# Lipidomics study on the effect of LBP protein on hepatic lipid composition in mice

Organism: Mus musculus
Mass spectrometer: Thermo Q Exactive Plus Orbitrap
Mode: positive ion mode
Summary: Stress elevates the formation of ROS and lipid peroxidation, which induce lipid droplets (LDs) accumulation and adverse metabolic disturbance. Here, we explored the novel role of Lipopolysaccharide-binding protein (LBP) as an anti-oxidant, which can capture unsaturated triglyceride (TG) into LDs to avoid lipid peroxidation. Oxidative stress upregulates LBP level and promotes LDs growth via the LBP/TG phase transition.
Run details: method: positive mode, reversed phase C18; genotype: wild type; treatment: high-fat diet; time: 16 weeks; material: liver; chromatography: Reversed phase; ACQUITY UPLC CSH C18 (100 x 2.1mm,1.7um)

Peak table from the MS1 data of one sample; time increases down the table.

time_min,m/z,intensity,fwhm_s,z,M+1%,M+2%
16.94,228.2694,9.6e4,7,-,-,-
16.94,401.3430,8.7e4,8,-,-,-
16.94,303.1303,7.8e4,8,-,-,-
16.96,909.7353,4.5e5,5,-,-,-
16.96,765.5809,2.3e5,10,-,-,-
16.96,317.1458,2.1e5,10,-,-,-
16.96,512.4178,1.7e5,10,-,-,-
16.96,280.2646,1.6e5,10,-,-,-
16.96,658.5138,1.4e5,8,-,-,-
16.96,262.0512,1.3e5,10,-,-,-
16.96,614.4875,1.3e5,10,-,-,-
16.96,540.4491,1.3e5,8,-,-,-
16.96,344.2291,1.2e5,8,-,-,-
16.96,628.5540,1.1e5,8,-,-,-
16.96,883.8465,1.1e5,8,-,-,-
16.96,447.3495,1.1e5,7,-,-,-
16.96,600.4720,1.0e5,8,-,-,-
16.96,329.2700,1.0e5,8,-,-,-
16.96,249.2222,9.6e4,7,-,-,-
16.96,225.1856,9.4e4,7,-,-,-
16.96,207.1753,9.2e4,5,-,-,-
16.96,432.3339,8.4e4,5,-,-,-
16.96,374.3276,7.6e4,8,-,-,-
16.99,914.8205,8.7e5,8,-,-,-
16.99,885.7885,5.9e5,12,-,-,-
16.99,919.7757,4.0e5,6,1,64,-
16.99,338.3429,3.7e5,85,-,-,-
16.99,973.7609,2.6e5,10,-,-,-
16.99,983.8081,2.2e5,7,1,74,-
16.99,413.2680,2.1e5,8,-,-,-
16.99,1022.9163,1.9e5,7,-,-,-
16.99,1036.9322,1.8e5,7,1,102,-
16.99,219.1752,1.5e5,10,-,-,-
16.99,330.2651,1.4e5,11,-,-,-
16.99,267.2328,1.3e5,10,-,-,-
16.99,539.1661,1.3e5,10,-,-,-
16.99,232.1171,1.0e5,10,-,-,-
16.99,420.3207,9.3e4,8,-,-,-
17.01,981.8700,2.4e5,7,-,-,-
17.01,329.0061,2.3e5,10,-,-,-
